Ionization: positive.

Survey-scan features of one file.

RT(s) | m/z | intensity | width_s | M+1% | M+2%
194 | 791.419 | 3.2e3 | 3 | 57 | -
195 | 645.344 | 4.4e3 | 2 | 85 | -
195 | 671.842 | 3.4e3 | 3 | 74 | -
195 | 645.592 | 4.9e3 | 3 | 42 | -
196 | 633.337 | 1.2e4 | 2 | 54 | -
196 | 339.046 | 8.4e3 | 2 | 17 | -
196 | 215.050 | 5.0e3 | 2 | - | -
196 | 450.041 | 4.7e3 | 3 | - | -
196 | 347.087 | 3.4e3 | 3 | - | -
196 | 259.199 | 1.2e4 | 3 | - | -
196 | 641.321 | 1.0e4 | 2 | 72 | -
196 | 427.882 | 8.2e3 | 2 | 70 | -
196 | 563.809 | 3.9e3 | 2 | 73 | -
196 | 652.313 | 3.2e3 | 2 | 76 | -
196 | 718.027 | 8.5e3 | 3 | 122 | -
196 | 567.291 | 3.8e3 | 3 | 51 | -
197 | 666.346 | 4.1e3 | 3 | 79 | -
197 | 199.188 | 4.0e3 | 176 | - | -
197 | 553.782 | 3.7e3 | 3 | 34 | -
197 | 203.063 | 8.6e3 | 4 | - | -
197 | 575.996 | 4.3e3 | 3 | 111 | -
198 | 299.109 | 1.8e4 | 3 | 13 | -
198 | 118.122 | 6.8e3 | 56 | - | -
198 | 315.075 | 4.0e3 | 3 | - | -
198 | 167.548 | 3.0e3 | 45 | - | -
198 | 741.707 | 6.4e3 | 3 | 102 | -
198 | 557.302 | 5.0e3 | 2 | 78 | -
199 | 285.131 | 1.0e4 | 3 | - | -
199 | 666.855 | 3.5e3 | 2 | 69 | -
199 | 369.146 | 3.6e3 | 3 | - | -
200 | 185.114 | 1.6e4 | 3 | - | -
200 | 714.731 | 1.5e4 | 5 | - | -
200 | 952.410 | 6.4e3 | 2 | - | -
200 | 743.391 | 6.2e3 | 2 | 114 | -
200 | 651.209 | 5.6e3 | 4 | - | -
200 | 247.083 | 4.5e3 | 4 | - | -
200 | 857.879 | 3.7e3 | 1 | - | -
200 | 369.141 | 3.5e3 | 3 | - | -
200 | 705.226 | 1.9e4 | 4 | - | -
200 | 714.897 | 9.5e3 | 5 | - | -
200 | 650.980 | 8.6e3 | 3 | - | -
200 | 651.133 | 7.7e3 | 4 | - | -
200 | 939.740 | 7.1e3 | 3 | - | -
200 | 846.369 | 5.8e3 | 2 | - | -
200 | 659.984 | 4.2e3 | 5 | - | -
200 | 764.399 | 3.1e3 | 3 | - | -
200 | 769.244 | 2.2e4 | 4 | - | -
200 | 705.392 | 1.1e4 | 4 | - | -
200 | 846.270 | 9.3e3 | 4 | - | -
200 | 651.055 | 8.1e3 | 4 | - | -
200 | 769.613 | 5.9e3 | 4 | - | -
200 | 705.561 | 4.9e3 | 5 | - | -
200 | 689.016 | 4.0e3 | 3 | 114 | -
201 | 939.851 | 8.2e3 | 5 | - | -
201 | 857.773 | 8.1e3 | 5 | - | -
201 | 118.064 | 6.8e3 | 11 | - | -
201 | 659.828 | 6.0e3 | 5 | - | -
201 | 715.060 | 4.4e3 | 5 | - | -
201 | 651.290 | 3.2e3 | 3 | - | -
201 | 857.473 | 1.5e4 | 5 | - | -
201 | 846.067 | 1.3e4 | 5 | - | -
201 | 779.793 | 1.3e4 | 6 | - | -
201 | 846.168 | 1.2e4 | 5 | - | -
201 | 273.081 | 4.6e3 | 3 | - | -
201 | 779.614 | 1.8e4 | 6 | - | -
201 | 240.150 | 1.6e4 | 2 | 15 | -
201 | 857.572 | 1.3e4 | 5 | - | -
201 | 952.635 | 1.0e4 | 5 | - | -
201 | 952.853 | 6.9e3 | 5 | - | -
201 | 952.966 | 5.0e3 | 5 | - | -
201 | 779.970 | 4.6e3 | 4 | - | -
201 | 764.242 | 3.5e3 | 3 | - | -
201 | 536.280 | 2.4e4 | 2 | 56 | -
201 | 952.522 | 1.1e4 | 5 | - | -
201 | 952.744 | 1.1e4 | 5 | - | -
201 | 940.183 | 6.5e3 | 7 | - | -
201 | 779.979 | 5.3e3 | 4 | - | -
201 | 953.076 | 3.5e3 | 5 | - | -
202 | 940.070 | 7.9e3 | 5 | - | -
202 | 939.962 | 8.3e3 | 6 | - | -
202 | 679.962 | 4.9e3 | 3 | - | -
202 | 639.025 | 4.8e3 | 2 | 109 | -
202 | 679.761 | 4.5e3 | 3 | - | -
202 | 566.804 | 4.3e3 | 3 | 52 | -
202 | 680.162 | 3.4e3 | 3 | - | -
202 | 594.550 | 3.1e3 | 3 | 48 | -
202 | 940.293 | 4.8e3 | 6 | - | -
202 | 566.636 | 4.0e3 | 3 | 63 | -
202 | 942.396 | 3.3e3 | 3 | 62 | -
203 | 257.135 | 4.1e3 | 3 | - | -
203 | 998.627 | 4.5e3 | 5 | - | -
203 | 697.338 | 3.7e3 | 3 | 105 | -
203 | 341.130 | 3.1e3 | 3 | - | -
204 | 998.754 | 4.7e3 | 4 | - | -
205 | 584.347 | 3.3e3 | 2 | 77 | -
205 | 282.907 | 3.8e3 | 4 | - | -
205 | 654.341 | 6.5e3 | 3 | - | -
205 | 545.453 | 4.5e3 | 2 | - | -
205 | 653.939 | 4.2e3 | 2 | - | -
205 | 779.701 | 3.0e3 | 2 | - | -
206 | 203.062 | 9.4e3 | 3 | - | -
206 | 654.144 | 7.1e3 | 3 | - | -
206 | 654.542 | 4.6e3 | 3 | - | -
206 | 545.289 | 4.5e3 | 3 | 72 | -
206 | 388.192 | 4.4e3 | 3 | 40 | -
206 | 282.903 | 4.1e3 | 7 | - | -
206 | 217.098 | 3.2e3 | 3 | - | -
207 | 638.350 | 4.5e3 | 2 | - | -
207 | 637.868 | 3.2e3 | 3 | - | -
208 | 648.541 | 3.4e3 | 3 | - | -
209 | 229.139 | 4.9e3 | 2 | - | -
209 | 304.249 | 1.0e4 | 3 | 19 | -
209 | 219.896 | 3.0e3 | 6 | - | -
210 | 229.142 | 4.8e3 | 5 | - | -
210 | 177.952 | 3.4e3 | 42 | - | -
210 | 331.209 | 8.4e3 | 4 | - | -
210 | 129.979 | 3.1e3 | 69 | - | -
211 | 98.983 | 4.7e3 | 3 | - | -
211 | 183.077 | 3.8e3 | 2 | - | -
211 | 318.878 | 1.0e4 | 1 | - | -
211 | 280.099 | 6.6e3 | 1 | - | -
211 | 100.112 | 4.0e3 | 1 | - | -
211 | 733.986 | 3.5e3 | 2 | - | -
212 | 733.784 | 4.4e3 | 3 | - | -
212 | 733.585 | 4.4e3 | 2 | - | -
212 | 256.951 | 3.1e3 | 6 | - | -
212 | 171.148 | 1.5e4 | 3 | 11 | -
212 | 622.923 | 3.8e3 | 3 | - | -
212 | 623.122 | 3.6e3 | 3 | - | -
213 | 255.942 | 1.9e4 | 8 | - | -
213 | 272.933 | 9.9e3 | 98 | - | -
213 | 713.047 | 9.5e3 | 3 | - | -
214 | 724.698 | 4.1e3 | 3 | 88 | -
214 | 544.027 | 3.1e3 | 3 | - | -
214 | 779.400 | 7.7e3 | 3 | 117 | -
214 | 156.040 | 5.1e3 | 137 | - | -
216 | 279.092 | 7.6e3 | 118 | - | -
216 | 695.882 | 2.2e4 | 2 | 75 | -
216 | 714.854 | 9.1e3 | 2 | 83 | -
216 | 706.871 | 8.5e3 | 2 | 80 | -
216 | 476.907 | 8.2e3 | 2 | 78 | -
216 | 613.342 | 6.4e3 | 2 | 69 | -
216 | 733.831 | 3.1e3 | 3 | - | -
216 | 236.168 | 5.3e3 | 5 | - | -
216 | 344.874 | 4.2e3 | 84 | - | -
217 | 149.059 | 1.5e4 | 3 | 11 | -
217 | 239.966 | 1.0e4 | 118 | - | -
217 | 118.064 | 8.2e3 | 34 | - | -
217 | 199.129 | 5.5e3 | 1 | - | -
217 | 295.047 | 4.5e3 | 3 | - | -
217 | 217.104 | 8.4e3 | 3 | - | -
217 | 861.422 | 6.8e3 | 3 | 146 | -
217 | 126.989 | 4.0e3 | 82 | - | -
218 | 646.573 | 2.1e4 | 3 | 44 | -
218 | 646.322 | 1.5e4 | 3 | 117 | -
218 | 861.431 | 7.3e3 | 2 | 136 | -
218 | 312.153 | 4.1e3 | 3 | - | -
218 | 656.061 | 3.5e3 | 3 | 42 | -
218 | 165.046 | 4.2e3 | 164 | - | -
219 | 736.396 | 4.1e3 | 2 | 53 | -
219 | 134.117 | 7.4e3 | 53 | - | -
219 | 282.907 | 4.2e3 | 13 | - | -
219 | 234.203 | 3.5e3 | 2 | - | -
219 | 234.206 | 3.2e3 | 3 | - | -
220 | 301.117 | 3.3e3 | 1 | - | -
221 | 171.992 | 3.3e3 | 104 | - | -
221 | 215.092 | 4.1e3 | 41 | - | -
221 | 61.007 | 3.7e3 | 83 | - | -
221 | 737.401 | 3.7e3 | 3 | - | -
221 | 884.877 | 3.5e3 | 2 | - | -
221 | 256.951 | 3.3e3 | 7 | - | -
221 | 218.151 | 4.7e3 | 19 | - | -
222 | 199.188 | 4.0e3 | 26 | - | -
222 | 112.978 | 9.6e3 | 128 | - | -
223 | 857.460 | 5.2e3 | 3 | 138 | -
224 | 184.002 | 1.1e4 | 119 | - | -
224 | 595.348 | 6.4e3 | 3 | 27 | -
224 | 913.234 | 3.5e3 | 3 | - | -
225 | 256.951 | 3.5e3 | 8 | - | -
225 | 337.225 | 1.5e4 | 3 | 24 | -
225 | 567.028 | 3.1e3 | 2 | 77 | -
225 | 236.995 | 3.1e3 | 7 | - | -
225 | 500.205 | 7.1e3 | 2 | 25 | -
225 | 342.135 | 1.4e4 | 2 | 21 | -
225 | 264.121 | 5.5e3 | 4 | - | -
225 | 326.084 | 4.1e3 | 3 | - | -
225 | 177.951 | 3.2e3 | 32 | - | -
226 | 231.907 | 6.4e3 | 117 | - | -
226 | 264.118 | 5.8e3 | 3 | - | -
226 | 219.896 | 3.0e3 | 15 | - | -
226 | 761.914 | 5.2e3 | 3 | - | -
226 | 914.298 | 4.7e3 | 3 | - | -
226 | 913.897 | 3.5e3 | 2 | - | -
227 | 646.820 | 6.5e3 | 3 | 57 | -
227 | 158.961 | 5.5e3 | 149 | - | -
227 | 914.091 | 4.9e3 | 3 | - | -
227 | 761.748 | 4.4e3 | 3 | 104 | -
227 | 914.505 | 3.7e3 | 3 | - | -
227 | 656.556 | 3.2e3 | 3 | - | -
227 | 861.756 | 9.4e3 | 3 | 156 | -
227 | 646.570 | 5.0e3 | 3 | 110 | -
227 | 656.307 | 3.7e3 | 3 | 49 | -
227 | 385.145 | 1.2e4 | 3 | 17 | -
228 | 81.520 | 1.1e4 | 81 | - | -
229 | 204.174 | 3.6e3 | 3 | - | -
230 | 872.220 | 5.0e3 | 3 | - | -
230 | 871.974 | 4.9e3 | 3 | - | -
230 | 82.014 | 3.8e3 | 126 | - | -
230 | 430.332 | 3.1e3 | 3 | - | -
230 | 208.943 | 3.1e3 | 85 | - | -
230 | 124.086 | 4.8e3 | 48 | - | -
230 | 315.176 | 3.5e3 | 4 | - | -
231 | 785.048 | 3.1e3 | 3 | 132 | -
232 | 648.682 | 4.4e3 | 3 | 99 | -
232 | 778.413 | 4.3e3 | 3 | - | -
232 | 778.210 | 3.7e3 | 3 | - | -
232 | 778.616 | 3.5e3 | 4 | - | -
232 | 648.849 | 5.0e3 | 3 | - | -
232 | 399.768 | 3.2e3 | 27 | 48 | -
232 | 778.220 | 3.1e3 | 3 | - | -
234 | 780.549 | 3.8e3 | 5 | - | -
234 | 282.907 | 3.1e3 | 6 | - | -
235 | 786.599 | 8.0e3 | 17 | - | -
236 | 822.436 | 3.2e3 | 3 | - | -
236 | 679.691 | 5.0e3 | 3 | 80 | -
236 | 815.627 | 3.5e3 | 4 | - | -
236 | 584.123 | 3.0e3 | 2 | - | -
236 | 815.823 | 3.4e3 | 4 | - | -
236 | 760.584 | 1.5e4 | 21 | 46 | -
236 | 782.565 | 6.7e3 | 14 | - | -
236 | 679.857 | 4.3e3 | 3 | 68 | -
236 | 595.129 | 3.3e3 | 2 | - | -
237 | 758.568 | 5.9e3 | 16 | - | -
237 | 606.133 | 4.6e3 | 2 | - | -
237 | 942.439 | 3.2e3 | 3 | - | -
237 | 605.885 | 3.7e3 | 3 | 72 | -
237 | 616.890 | 3.5e3 | 2 | 88 | -
238 | 617.144 | 4.6e3 | 3 | - | -
238 | 831.508 | 4.5e3 | 4 | - | -
238 | 942.501 | 3.6e3 | 4 | - | -
238 | 757.407 | 9.3e3 | 4 | - | -
238 | 797.266 | 7.7e3 | 2 | - | -
238 | 890.943 | 5.3e3 | 3 | - | -
238 | 688.733 | 4.7e3 | 2 | - | -
238 | 783.577 | 3.5e3 | 10 | - | -
238 | 797.057 | 1.1e4 | 3 | - | -
238 | 841.282 | 8.3e3 | 6 | - | -
238 | 890.710 | 7.7e3 | 2 | - | -
238 | 628.150 | 4.9e3 | 3 | - | -
238 | 627.895 | 4.3e3 | 2 | 71 | -
238 | 841.616 | 4.2e3 | 3 | - | -
238 | 946.568 | 3.9e3 | 2 | - | -
239 | 797.111 | 1.0e4 | 3 | - | -
239 | 639.155 | 5.9e3 | 3 | - | -
239 | 640.393 | 3.4e3 | 2 | - | -
239 | 841.508 | 7.3e3 | 7 | - | -
239 | 650.162 | 7.3e3 | 2 | - | -
239 | 890.827 | 7.0e3 | 4 | - | -
239 | 649.911 | 5.1e3 | 3 | 94 | -
239 | 638.904 | 4.5e3 | 2 | 91 | -
239 | 651.397 | 3.8e3 | 2 | - | -
239 | 524.727 | 3.2e3 | 2 | - | -
239 | 651.149 | 3.1e3 | 2 | - | -
239 | 883.592 | 3.0e3 | 4 | - | -
240 | 661.169 | 7.5e3 | 3 | - | -
240 | 660.916 | 5.5e3 | 3 | 112 | -
240 | 662.407 | 4.2e3 | 3 | - | -
240 | 532.540 | 3.7e3 | 2 | - | -
240 | 881.531 | 3.3e3 | 5 | - | -
240 | 532.342 | 3.2e3 | 2 | - | -
240 | 875.203 | 3.2e3 | 2 | 144 | -
240 | 533.332 | 3.2e3 | 2 | - | -
240 | 532.743 | 3.1e3 | 2 | - | -
240 | 317.131 | 1.2e4 | 8 | 18 | -
240 | 688.414 | 5.3e3 | 5 | - | -
240 | 542.336 | 4.8e3 | 2 | - | -
240 | 673.667 | 4.1e3 | 3 | - | -
240 | 889.881 | 3.2e3 | 2 | 155 | -
240 | 662.656 | 3.0e3 | 2 | - | -
240 | 672.178 | 9.5e3 | 2 | - | -
240 | 671.924 | 6.7e3 | 2 | 102 | -
240 | 673.414 | 6.1e3 | 2 | - | -
240 | 541.148 | 4.3e3 | 2 | - | -
240 | 787.603 | 4.1e3 | 14 | - | -
240 | 542.137 | 4.0e3 | 2 | - | -
240 | 541.548 | 3.9e3 | 2 | - | -
240 | 542.534 | 3.8e3 | 2 | - | -
240 | 672.675 | 3.6e3 | 2 | - | -
241 | 683.180 | 1.1e4 | 3 | - | -
241 | 682.928 | 9.2e3 | 2 | 80 | -
241 | 550.152 | 7.7e3 | 3 | - | -
241 | 684.416 | 6.5e3 | 3 | - | -
241 | 550.354 | 6.1e3 | 2 | - | -
241 | 549.951 | 5.9e3 | 2 | - | -
241 | 550.940 | 5.5e3 | 2 | - | -
241 | 684.173 | 5.2e3 | 2 | 88 | -
241 | 551.342 | 4.9e3 | 2 | - | -
241 | 683.684 | 4.3e3 | 2 | - | -
241 | 788.615 | 3.5e3 | 7 | - | -
241 | 904.564 | 3.5e3 | 3 | 158 | -
241 | 906.547 | 3.1e3 | 2 | - | -
241 | 151.035 | 6.6e3 | 1 | - | -
241 | 694.187 | 1.3e4 | 2 | 43 | -
241 | 558.958 | 1.1e4 | 2 | - | -
241 | 693.934 | 9.5e3 | 2 | 113 | -
241 | 559.948 | 9.3e3 | 2 | - | -
241 | 559.159 | 8.5e3 | 2 | - | -
241 | 558.758 | 8.2e3 | 2 | - | -
241 | 695.426 | 7.5e3 | 2 | - | -
241 | 559.748 | 7.4e3 | 2 | - | -
241 | 551.140 | 6.9e3 | 3 | 48 | -
241 | 695.177 | 6.3e3 | 2 | - | -
241 | 919.235 | 5.0e3 | 3 | 141 | -
241 | 559.357 | 4.3e3 | 2 | - | -
241 | 555.555 | 4.0e3 | 2 | - | -
241 | 560.349 | 3.4e3 | 2 | - | -
241 | 561.143 | 3.0e3 | 2 | - | -
242 | 705.195 | 1.6e4 | 3 | - | -
242 | 567.761 | 1.5e4 | 2 | - | -
242 | 568.753 | 1.3e4 | 2 | - | -
242 | 567.963 | 1.2e4 | 2 | - | -
242 | 568.954 | 1.1e4 | 2 | 38 | -
242 | 704.942 | 1.1e4 | 2 | 116 | -
242 | 567.561 | 1.0e4 | 2 | - | -
242 | 706.431 | 9.6e3 | 2 | 46 | -
242 | 706.184 | 7.3e3 | 2 | 103 | -
242 | 705.695 | 6.8e3 | 2 | - | -
242 | 560.148 | 6.2e3 | 3 | - | -
242 | 568.162 | 5.8e3 | 2 | - | -
242 | 569.155 | 5.1e3 | 2 | - | -
242 | 564.357 | 5.1e3 | 2 | - | -
242 | 783.572 | 3.0e3 | 3 | - | -
242 | 716.199 | 1.8e4 | 2 | 48 | -
242 | 568.551 | 1.0e4 | 3 | 41 | -
242 | 577.958 | 6.7e3 | 2 | - | -
242 | 933.915 | 6.2e3 | 2 | 145 | -
242 | 569.748 | 5.4e3 | 2 | - | -
242 | 572.962 | 4.7e3 | 2 | - | -
242 | 257.975 | 4.0e3 | 4 | - | -
242 | 564.557 | 3.7e3 | 2 | - | -
242 | 700.938 | 3.6e3 | 2 | - | -
242 | 565.348 | 3.1e3 | 2 | - | -
242 | 576.568 | 2.0e4 | 2 | - | -
242 | 577.559 | 1.7e4 | 2 | - | -
242 | 576.768 | 1.7e4 | 2 | - | -
242 | 576.365 | 1.3e4 | 2 | - | -
242 | 577.761 | 1.3e4 | 2 | - | -
242 | 577.357 | 1.3e4 | 2 | - | -
242 | 715.949 | 1.2e4 | 2 | 127 | -
242 | 717.438 | 1.1e4 | 2 | - | -
242 | 717.188 | 7.9e3 | 2 | 102 | -
242 | 576.968 | 7.8e3 | 2 | - | -
242 | 578.554 | 7.6e3 | 2 | - | -
242 | 948.586 | 6.9e3 | 2 | 162 | -
242 | 578.754 | 5.6e3 | 2 | - | -
242 | 578.352 | 5.4e3 | 2 | - | -
242 | 585.972 | 5.1e3 | 2 | - | -
242 | 573.362 | 4.6e3 | 2 | - | -
242 | 718.687 | 4.1e3 | 2 | - | -
242 | 586.964 | 3.9e3 | 1 | - | -
242 | 717.941 | 3.8e3 | 2 | 73 | -
242 | 711.945 | 3.5e3 | 3 | - | -
242 | 574.153 | 3.4e3 | 2 | - | -
242 | 658.657 | 3.3e3 | 3 | - | -
242 | 574.353 | 3.2e3 | 2 | - | -
243 | 586.361 | 2.3e4 | 3 | 45 | -
243 | 585.574 | 2.1e4 | 2 | - | -
243 | 727.205 | 2.1e4 | 3 | - | -
243 | 585.172 | 2.0e4 | 2 | - | -
243 | 586.164 | 1.9e4 | 3 | - | -
243 | 727.458 | 1.9e4 | 2 | - | -
243 | 586.567 | 1.6e4 | 3 | - | -
243 | 585.774 | 1.1e4 | 2 | - | -
243 | 727.707 | 9.2e3 | 3 | - | -
243 | 728.195 | 9.1e3 | 3 | 110 | -
243 | 586.765 | 8.8e3 | 2 | - | -
243 | 581.967 | 8.0e3 | 3 | - | -
243 | 963.258 | 7.1e3 | 2 | 167 | -
243 | 587.155 | 6.7e3 | 3 | - | -
243 | 582.167 | 6.2e3 | 2 | - | -
243 | 573.165 | 5.5e3 | 3 | - | -
243 | 581.762 | 5.0e3 | 2 | - | -
243 | 582.366 | 3.7e3 | 2 | - | -
243 | 582.754 | 3.2e3 | 1 | - | -
243 | 593.976 | 2.2e4 | 3 | - | -
243 | 595.371 | 2.1e4 | 3 | - | -
243 | 739.450 | 1.5e4 | 3 | 24 | -
243 | 726.957 | 1.2e4 | 3 | 35 | 43
243 | 728.446 | 1.2e4 | 2 | 29 | -
243 | 595.571 | 1.1e4 | 3 | - | -
243 | 587.561 | 8.4e3 | 1 | - | -
243 | 739.952 | 6.0e3 | 2 | 61 | -
243 | 965.243 | 5.9e3 | 2 | - | -
243 | 582.956 | 5.3e3 | 3 | - | -
243 | 965.586 | 4.8e3 | 2 | - | -
243 | 729.693 | 4.3e3 | 2 | - | -
243 | 595.769 | 4.2e3 | 2 | - | -
243 | 723.198 | 3.5e3 | 4 | - | -
243 | 607.565 | 3.3e3 | 2 | - | -
243 | 587.761 | 3.3e3 | 2 | - | -
